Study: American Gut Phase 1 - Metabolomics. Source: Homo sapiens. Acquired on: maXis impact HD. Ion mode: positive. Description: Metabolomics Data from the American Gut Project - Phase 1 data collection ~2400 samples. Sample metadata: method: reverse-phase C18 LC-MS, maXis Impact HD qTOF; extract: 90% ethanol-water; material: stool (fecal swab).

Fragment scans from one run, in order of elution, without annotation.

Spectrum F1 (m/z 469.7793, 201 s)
89.059 90
133.085 100
166.088 33
177.111 39
188.102 25
210.115 27
221.137 24
254.142 30
461.267 74
461.770 25

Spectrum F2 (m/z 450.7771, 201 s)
80.054 12
87.043 13
89.059 89
102.067 18
124.080 17
133.085 100
155.098 36
177.111 60
199.123 17
221.138 21

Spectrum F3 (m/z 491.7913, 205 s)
89.059 100
133.085 96
155.099 22
177.113 42
199.124 21
210.118 18
221.137 19
243.150 18
483.279 23
483.780 26

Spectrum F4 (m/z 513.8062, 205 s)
89.059 100
133.085 75
166.088 19
177.110 37
188.103 18
210.116 25
232.130 21
505.288 46
505.794 25
513.804 45

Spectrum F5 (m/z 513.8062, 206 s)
89.059 99
133.085 100
177.111 58
188.103 26
210.114 17
232.129 27
502.816 24
503.316 20
505.293 71
505.797 34

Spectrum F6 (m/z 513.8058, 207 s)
89.058 100
133.085 96
166.088 25
177.111 45
188.103 33
210.115 38
232.128 25
505.294 55
505.796 34
513.806 49

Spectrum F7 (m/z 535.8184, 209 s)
89.059 78
133.084 100
177.111 47
188.103 20
221.137 26
232.129 25
524.825 22
527.304 54
527.804 17
535.813 35

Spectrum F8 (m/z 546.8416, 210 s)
89.059 98
133.084 100
166.090 18
177.110 65
188.102 23
199.124 15
210.115 13
221.138 32
545.288 53
546.843 12

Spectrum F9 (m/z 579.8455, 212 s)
89.059 81
133.085 100
166.088 21
177.110 61
254.142 20
568.856 37
569.357 27
571.333 62
571.837 36
579.845 79

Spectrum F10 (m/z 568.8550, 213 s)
89.059 88
133.085 100
166.089 24
177.111 65
188.103 29
199.124 19
221.137 32
232.129 21
265.165 21
567.301 42

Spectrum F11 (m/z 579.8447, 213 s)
89.058 99
133.085 83
144.077 33
177.112 48
210.115 24
568.855 26
569.359 25
571.332 75
571.835 34
579.845 100

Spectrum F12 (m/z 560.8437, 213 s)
87.043 16
89.059 82
102.067 14
124.079 15
133.085 100
155.098 19
177.111 58
199.125 26
221.137 36
243.150 11

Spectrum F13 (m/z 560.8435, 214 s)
87.043 19
89.058 100
102.067 24
133.085 96
155.098 30
177.110 57
178.116 10
199.126 29
221.137 39
243.151 24

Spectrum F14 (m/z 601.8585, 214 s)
89.059 95
133.085 77
177.111 33
232.129 16
590.869 23
593.347 42
593.846 21
599.381 20
599.880 16
601.859 100

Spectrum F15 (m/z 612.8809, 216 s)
89.058 84
133.085 100
144.076 19
177.111 50
188.104 22
199.125 13
221.137 36
243.152 15
611.328 60
612.887 15

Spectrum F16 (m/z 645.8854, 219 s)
89.058 90
133.085 100
177.111 60
634.895 23
635.395 24
637.372 25
637.872 24
643.410 32
643.916 21
645.882 93

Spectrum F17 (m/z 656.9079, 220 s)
87.042 15
89.059 84
133.085 100
166.088 14
177.112 47
221.136 22
243.152 14
254.140 16
655.352 47
656.911 26

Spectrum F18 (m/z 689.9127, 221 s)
89.059 48
133.084 81
177.111 37
221.136 22
678.916 35
679.423 34
682.404 23
687.431 60
687.931 53
689.914 100

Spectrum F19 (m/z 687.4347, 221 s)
89.059 100
133.084 89
144.077 14
166.091 22
177.111 58
678.925 46
679.424 22
681.406 23
681.892 16
687.437 89

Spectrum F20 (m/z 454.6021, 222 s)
89.060 84
124.079 42
133.085 100
155.097 29
166.091 28
177.112 51
188.107 18
210.113 27
215.128 33
221.138 25

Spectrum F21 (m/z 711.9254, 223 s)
89.058 39
133.086 33
144.080 14
177.110 18
701.433 17
703.412 23
703.909 21
709.453 42
709.949 21
711.928 100

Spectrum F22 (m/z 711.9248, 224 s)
89.058 74
117.090 13
124.079 14
133.085 41
177.111 50
700.931 18
703.409 13
709.445 39
709.952 32
711.924 100

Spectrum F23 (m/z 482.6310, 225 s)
89.059 100
102.066 23
124.080 47
133.084 97
144.077 19
146.094 15
155.097 20
166.089 28
177.112 66
221.136 28

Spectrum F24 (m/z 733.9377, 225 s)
89.060 46
133.085 38
177.112 20
722.953 19
723.449 12
725.419 13
725.931 23
731.461 59
731.967 52
733.939 100

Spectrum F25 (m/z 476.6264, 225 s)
80.055 20
89.059 96
102.066 42
124.080 26
133.085 100
146.093 30
155.099 36
164.105 13
177.112 66
221.139 24

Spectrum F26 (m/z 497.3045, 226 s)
80.055 18
89.058 99
124.081 22
133.085 100
144.077 30
166.090 23
177.112 64
215.127 23
221.135 33
232.128 18

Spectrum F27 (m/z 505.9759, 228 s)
80.054 24
89.058 79
102.067 33
124.079 31
133.085 100
146.092 26
155.099 35
177.110 57
199.125 18
221.137 18

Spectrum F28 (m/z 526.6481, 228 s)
89.059 100
102.066 30
124.079 18
133.085 98
155.097 17
166.090 17
168.108 16
177.111 69
188.105 31
221.139 34

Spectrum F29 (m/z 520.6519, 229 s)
80.054 14
89.059 77
102.068 29
124.080 24
133.085 100
146.093 14
155.099 32
177.111 59
199.125 21
221.139 18

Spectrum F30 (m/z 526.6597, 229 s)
87.043 18
89.058 95
124.080 22
133.085 100
144.077 22
166.090 24
177.110 47
188.103 17
199.127 21
221.137 50

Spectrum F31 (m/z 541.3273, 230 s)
89.058 74
102.066 20
133.085 100
144.075 24
146.093 22
177.111 50
188.102 19
215.126 61
221.137 31
523.308 21

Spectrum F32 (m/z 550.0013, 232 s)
80.054 18
89.059 78
102.067 17
124.081 22
133.086 100
155.098 41
177.112 72
199.126 14
221.138 31
243.148 18

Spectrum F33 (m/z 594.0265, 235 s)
87.045 13
89.059 100
102.069 18
124.081 23
133.085 93
146.093 18
155.097 28
177.111 47
199.126 17
221.138 28

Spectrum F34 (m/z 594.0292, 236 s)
89.059 94
102.068 18
124.078 36
133.084 100
155.099 43
177.110 70
199.127 33
221.137 39
243.152 17
265.165 25

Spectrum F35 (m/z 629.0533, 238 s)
89.058 100
102.066 25
124.078 27
133.084 96
175.096 16
177.111 56
210.116 35
221.136 30
243.160 16
254.141 22

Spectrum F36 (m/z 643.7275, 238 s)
89.058 66
103.040 20
133.085 100
146.093 21
166.092 20
177.112 35
188.103 36
215.125 22
221.140 25
232.126 21

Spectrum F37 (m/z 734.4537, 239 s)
89.060 10
133.084 10
177.111 6
215.127 99
259.154 18
303.177 20
617.387 8
699.411 7
717.416 9
734.458 100

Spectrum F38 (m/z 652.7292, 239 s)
87.042 17
89.058 100
124.078 23
133.085 95
155.099 30
177.110 68
221.140 20
243.151 20
265.161 21
276.156 20

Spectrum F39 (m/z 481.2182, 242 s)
89.062 18
104.105 13
133.085 32
184.072 11
229.141 17
232.127 12
281.128 13
305.029 9
343.162 11
481.218 100

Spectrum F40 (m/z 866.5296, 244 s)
125.093 19
133.085 23
197.117 21
215.130 100
259.155 15
377.249 17
391.238 22
619.206 16
697.252 17
866.520 97

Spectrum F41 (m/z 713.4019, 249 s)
135.078 13
147.077 17
177.128 14
293.186 11
311.198 21
339.195 90
340.194 19
341.208 14
357.205 100
358.207 19

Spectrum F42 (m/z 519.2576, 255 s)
177.110 39
225.123 36
317.183 30
335.199 36
381.207 40
399.217 48
423.217 53
441.229 53
459.242 33
519.263 100

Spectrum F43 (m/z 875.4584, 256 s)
185.095 6
245.116 7
359.220 14
361.236 5
379.188 6
421.200 7
439.210 7
517.243 100
518.246 26
519.247 6

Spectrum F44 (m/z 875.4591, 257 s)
245.116 9
351.196 7
359.223 14
360.223 6
361.236 25
379.191 5
421.200 6
439.211 11
517.243 100
518.246 29

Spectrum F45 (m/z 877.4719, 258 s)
185.094 10
351.195 6
359.225 11
361.237 38
362.240 8
421.202 7
439.208 7
517.243 100
518.245 26
539.228 6

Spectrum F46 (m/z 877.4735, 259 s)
245.116 9
341.206 7
359.219 20
361.236 40
362.242 16
397.195 8
403.190 8
439.223 9
517.244 100
518.244 31

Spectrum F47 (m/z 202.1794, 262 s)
93.071 5
157.992 3
174.184 26
174.975 3
184.173 11
184.204 3
198.112 3
202.177 100

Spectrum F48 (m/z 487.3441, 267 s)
133.082 12
177.107 13
177.159 12
189.137 15
191.143 16
219.139 13
229.191 13
385.113 11
485.219 13
487.342 100

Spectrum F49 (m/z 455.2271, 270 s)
123.079 12
131.084 21
173.070 12
175.146 20
393.155 14
393.220 21
395.198 21
439.284 16
453.254 13
455.224 100

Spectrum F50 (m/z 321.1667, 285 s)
80.047 18
81.069 8
84.078 8
95.087 9
157.103 12
201.115 8
261.143 24
261.976 8
292.010 8
321.164 100

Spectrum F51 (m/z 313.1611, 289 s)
131.087 8
133.097 7
149.096 8
151.101 7
184.168 8
216.145 9
267.186 11
311.152 7
311.183 14
313.166 100

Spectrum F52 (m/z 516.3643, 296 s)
89.058 3
133.085 4
171.137 100
172.140 10
177.109 2
303.211 1
497.332 17
498.334 4
514.359 22

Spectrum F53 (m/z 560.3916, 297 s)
89.059 5
133.086 6
171.137 100
172.140 9
177.110 3
303.215 2
541.358 22
542.361 6
558.384 54
560.390 4

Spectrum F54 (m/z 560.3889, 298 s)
89.059 5
133.085 4
171.137 100
172.140 10
177.111 3
215.162 1
303.221 1
541.358 16
542.365 4
558.385 37

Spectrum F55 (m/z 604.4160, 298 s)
89.058 5
127.111 2
133.084 7
171.137 100
172.141 11
177.110 3
585.383 12
586.385 4
602.411 52
604.418 3

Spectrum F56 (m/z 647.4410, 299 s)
87.043 2
89.059 7
133.084 8
171.137 100
172.141 12
177.111 3
507.276 2
629.410 12
630.414 5
647.444 18

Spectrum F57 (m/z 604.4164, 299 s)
89.058 7
133.084 4
171.137 100
172.140 13
177.112 3
463.254 2
585.385 14
586.388 4
602.411 46
604.420 4

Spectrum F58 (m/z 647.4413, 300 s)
89.059 6
133.084 4
171.137 100
172.140 8
177.110 3
507.273 1
629.412 9
630.413 3
647.439 17

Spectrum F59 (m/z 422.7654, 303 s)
89.060 14
133.086 19
171.136 100
172.138 26
177.063 14
177.107 13
194.236 12
375.173 10
391.150 12
415.162 10

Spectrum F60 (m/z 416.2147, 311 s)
105.064 4
107.085 6
117.069 5
119.084 100
120.090 12
135.078 32
157.108 4
221.155 8
412.206 3
416.213 6

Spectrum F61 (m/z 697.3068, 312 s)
80.055 13
167.085 17
255.170 30
411.204 14
494.957 13
517.246 23
633.273 15
637.279 40
694.439 18
697.309 100

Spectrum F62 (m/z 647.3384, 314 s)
87.042 16
133.083 23
143.030 14
335.166 100
353.171 27
571.278 31
644.383 15
645.018 16
645.286 31
645.412 37

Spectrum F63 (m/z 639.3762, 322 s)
91.053 26
199.146 43
313.177 65
327.198 66
331.192 52
332.202 27
345.211 100
460.246 31
579.280 56
580.290 25

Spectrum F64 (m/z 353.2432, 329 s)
119.086 10
129.069 12
145.098 8
173.136 11
175.156 9
241.152 10
291.202 9
313.180 14
331.185 13
353.248 100

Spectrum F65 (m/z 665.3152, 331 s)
87.043 14
145.105 10
327.197 11
357.142 13
605.284 21
605.307 22
607.315 13
662.393 10
663.377 11
665.318 100

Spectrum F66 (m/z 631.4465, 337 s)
89.059 5
133.085 6
177.110 2
199.168 100
200.172 12
201.175 2
463.248 2
613.417 12
614.419 3
631.444 13

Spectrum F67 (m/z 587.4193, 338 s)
89.059 4
133.085 4
177.110 3
199.168 100
200.172 15
201.173 2
569.388 13
570.394 5
584.274 3
587.420 13

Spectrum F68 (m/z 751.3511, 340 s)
131.082 18
161.134 14
199.173 26
200.173 26
571.272 14
572.290 19
678.447 15
691.341 22
749.465 16
751.352 100

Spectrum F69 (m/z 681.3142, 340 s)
89.058 3
133.083 3
199.129 2
341.214 2
359.221 3
441.241 1
601.459 2
621.292 3
679.425 100
681.312 15

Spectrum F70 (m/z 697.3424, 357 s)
89.057 21
455.281 15
457.261 15
517.282 24
575.317 19
576.321 14
577.302 24
637.326 39
695.361 87
697.346 100

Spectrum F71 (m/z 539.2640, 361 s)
89.061 19
133.083 16
417.224 13
417.267 12
451.207 25
477.242 15
512.278 13
537.272 66
537.341 16
539.268 100

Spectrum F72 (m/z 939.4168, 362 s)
118.085 10
171.120 9
579.289 17
599.114 12
600.120 14
879.386 13
935.466 9
937.425 9
937.631 10
939.418 100

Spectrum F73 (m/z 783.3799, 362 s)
133.086 22
601.336 18
603.332 15
663.338 17
721.376 27
723.362 18
724.370 14
779.381 16
781.399 100
783.380 83

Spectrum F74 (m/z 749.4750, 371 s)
89.059 19
133.085 26
177.111 16
221.137 11
227.200 100
228.203 17
746.527 45
746.972 41
747.475 31
747.529 22

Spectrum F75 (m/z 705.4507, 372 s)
89.059 23
133.084 29
177.112 19
227.200 100
228.202 21
702.501 34
702.945 26
703.451 23
703.505 18
703.948 11

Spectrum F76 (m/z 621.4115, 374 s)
540.006 1
619.404 100
621.409 7

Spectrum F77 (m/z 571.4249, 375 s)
89.059 6
133.084 8
177.111 5
199.125 1
221.137 3
227.200 100
228.203 16
553.395 21
554.399 6
571.425 13

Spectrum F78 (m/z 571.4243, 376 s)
89.059 4
133.085 5
177.112 3
221.137 1
227.200 100
228.203 14
229.206 2
553.394 13
554.397 4
571.425 9

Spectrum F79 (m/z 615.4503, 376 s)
89.059 6
133.085 6
177.111 3
227.200 100
228.203 14
229.205 1
419.224 1
597.419 11
598.425 4
615.451 12

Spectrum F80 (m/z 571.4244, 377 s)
89.059 5
133.085 5
177.112 3
221.138 1
227.200 100
228.203 15
229.207 2
553.395 15
554.399 4
571.425 9

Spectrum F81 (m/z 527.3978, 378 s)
89.059 4
133.085 4
177.112 3
227.199 100
228.203 15
229.205 2
331.173 1
509.369 15
510.371 4
527.397 4

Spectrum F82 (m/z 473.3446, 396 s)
109.100 4
175.131 3
231.217 3
233.174 3
233.226 5
251.047 3
307.105 4
363.174 4
419.237 3
473.343 100

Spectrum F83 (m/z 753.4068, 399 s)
133.085 18
307.261 13
325.272 21
453.302 21
573.348 14
693.378 30
749.454 16
751.422 55
751.493 26
753.412 100

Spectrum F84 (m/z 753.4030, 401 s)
357.277 83
358.281 42
573.344 8
633.361 13
693.383 16
749.466 15
750.470 14
751.423 30
751.510 12
753.404 100

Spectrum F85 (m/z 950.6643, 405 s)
87.043 4
89.061 7
133.086 9
177.110 6
255.231 100
256.236 15
257.240 4
775.423 6
948.527 3
950.668 37

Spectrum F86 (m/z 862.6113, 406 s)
89.058 9
133.086 10
134.087 2
177.108 5
255.231 100
256.235 17
257.233 3
845.579 2
859.541 2
862.610 37

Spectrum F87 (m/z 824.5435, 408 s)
255.233 3
256.235 2
257.228 1
595.325 3
596.334 1
820.600 2
821.507 2
824.544 100

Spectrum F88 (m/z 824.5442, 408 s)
255.229 4
256.236 3
595.328 2
820.595 3
824.546 100

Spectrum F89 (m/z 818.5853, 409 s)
89.058 5
133.084 8
177.110 3
255.231 100
256.234 15
257.239 2
757.434 2
801.560 5
802.568 2
818.585 65

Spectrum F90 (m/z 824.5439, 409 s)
133.086 1
255.232 3
256.234 2
595.330 2
820.593 3
821.582 1
824.545 100

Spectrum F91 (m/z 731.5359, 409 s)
89.059 5
133.085 6
177.112 3
255.231 100
256.234 16
257.236 2
507.278 2
713.504 5
714.515 2
731.535 13

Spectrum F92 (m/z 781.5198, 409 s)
551.302 1
779.514 100
781.521 11

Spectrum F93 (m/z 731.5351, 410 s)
89.059 6
133.085 7
177.110 3
255.231 100
256.234 18
257.236 2
507.277 2
713.505 10
714.510 4
731.536 24

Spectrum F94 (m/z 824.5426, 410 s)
133.085 1
177.112 2
255.233 4
256.232 3
257.232 1
595.330 2
820.588 2
821.530 1
821.594 1
824.545 100

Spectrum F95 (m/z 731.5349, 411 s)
89.059 6
133.085 6
177.111 2
255.231 100
256.235 17
257.235 2
507.280 1
713.506 6
714.507 2
731.536 18

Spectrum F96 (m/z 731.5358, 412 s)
89.059 5
133.085 7
177.111 2
255.231 100
256.234 17
257.237 2
507.278 3
713.506 7
714.512 3
731.536 15

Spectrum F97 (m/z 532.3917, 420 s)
115.072 10
117.090 74
133.085 11
146.114 14
147.114 10
164.008 17
175.130 43
233.173 19
529.333 100
530.335 69

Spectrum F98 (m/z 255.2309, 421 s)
83.086 14
88.074 37
98.105 7
102.093 4
133.087 9
144.137 15
200.199 8
215.246 6
255.235 100

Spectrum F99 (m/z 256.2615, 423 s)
88.076 2
102.089 3
109.096 1
130.129 1
142.133 2
188.000 3
199.892 2
200.201 2
228.239 2
256.262 100

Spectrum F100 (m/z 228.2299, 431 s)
86.098 4
97.099 6
105.933 8
146.966 7
161.980 8
166.965 4
228.229 100

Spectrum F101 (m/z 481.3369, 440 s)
89.059 17
133.084 26
177.113 14
178.119 5
199.125 5
219.120 5
239.230 7
283.262 100
284.265 17
479.340 12

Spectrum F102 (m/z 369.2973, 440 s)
119.081 74
133.096 76
135.120 66
165.071 61
172.121 100
219.880 92
233.222 92
274.258 66
307.261 82
367.303 63

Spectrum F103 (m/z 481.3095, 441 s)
87.044 4
89.059 20
133.085 16
177.113 17
221.138 6
239.232 7
283.262 93
284.267 24
479.331 7
481.307 100

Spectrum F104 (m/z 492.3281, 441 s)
80.053 4
85.099 6
89.057 10
166.084 6
221.137 6
283.176 4
283.262 100
284.266 23
373.708 7
489.311 4

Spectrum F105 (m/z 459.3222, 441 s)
87.046 7
89.058 34
102.067 10
133.085 13
177.102 6
239.234 9
283.262 100
284.262 22
310.311 13
457.348 80

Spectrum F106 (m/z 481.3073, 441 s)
87.042 5
89.059 17
133.084 12
134.088 4
177.110 10
283.262 84
284.264 22
285.270 6
479.338 4
481.305 100

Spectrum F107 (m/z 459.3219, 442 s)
89.059 22
117.095 5
133.086 35
177.111 19
283.262 100
284.264 44
310.310 8
398.991 5
457.297 6
457.350 56

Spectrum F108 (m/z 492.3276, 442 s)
98.980 5
102.070 5
135.113 7
177.115 7
239.235 7
283.261 100
284.268 16
333.192 5
358.276 6
489.416 5

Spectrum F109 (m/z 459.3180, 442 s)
89.059 26
133.085 35
155.104 5
163.149 4
177.114 9
239.234 5
283.262 100
284.269 19
310.307 4
457.352 14

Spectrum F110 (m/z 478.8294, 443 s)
87.042 11
89.057 24
133.087 13
177.110 14
199.122 9
223.065 5
283.264 100
284.265 21
359.295 6
397.234 7

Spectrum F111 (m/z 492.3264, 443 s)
125.131 11
133.085 15
144.961 6
166.087 11
251.170 9
267.166 7
283.262 100
375.294 9
435.301 8
455.302 7

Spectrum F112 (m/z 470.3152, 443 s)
81.035 5
89.060 8
175.098 7
191.183 8
221.139 6
232.129 7
239.232 8
283.262 100
284.269 15
323.315 8

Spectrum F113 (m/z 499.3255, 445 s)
123.119 11
179.183 11
261.254 8
262.254 9
283.261 10
321.283 14
440.765 10
441.320 7
497.337 11
499.322 100

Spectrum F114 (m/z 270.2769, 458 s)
171.077 3
172.086 2
254.265 3
270.278 100

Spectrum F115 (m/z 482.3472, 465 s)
87.042 4
91.882 4
123.117 4
129.096 4
255.240 4
479.309 4
479.521 4
480.206 4
480.334 6
482.353 100

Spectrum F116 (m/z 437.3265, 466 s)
95.083 2
98.983 46
116.992 4
155.102 2
267.167 3
315.294 2
326.300 2
419.338 2
421.325 3
437.321 100

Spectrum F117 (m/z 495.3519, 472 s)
89.059 28
133.085 35
171.137 11
175.106 7
177.109 8
227.197 9
311.296 100
312.297 25
315.306 6
493.226 6

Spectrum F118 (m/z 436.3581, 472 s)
93.065 7
98.983 100
116.991 9
119.080 9
193.117 6
285.733 9
319.179 7
319.291 7
367.154 7
407.133 6
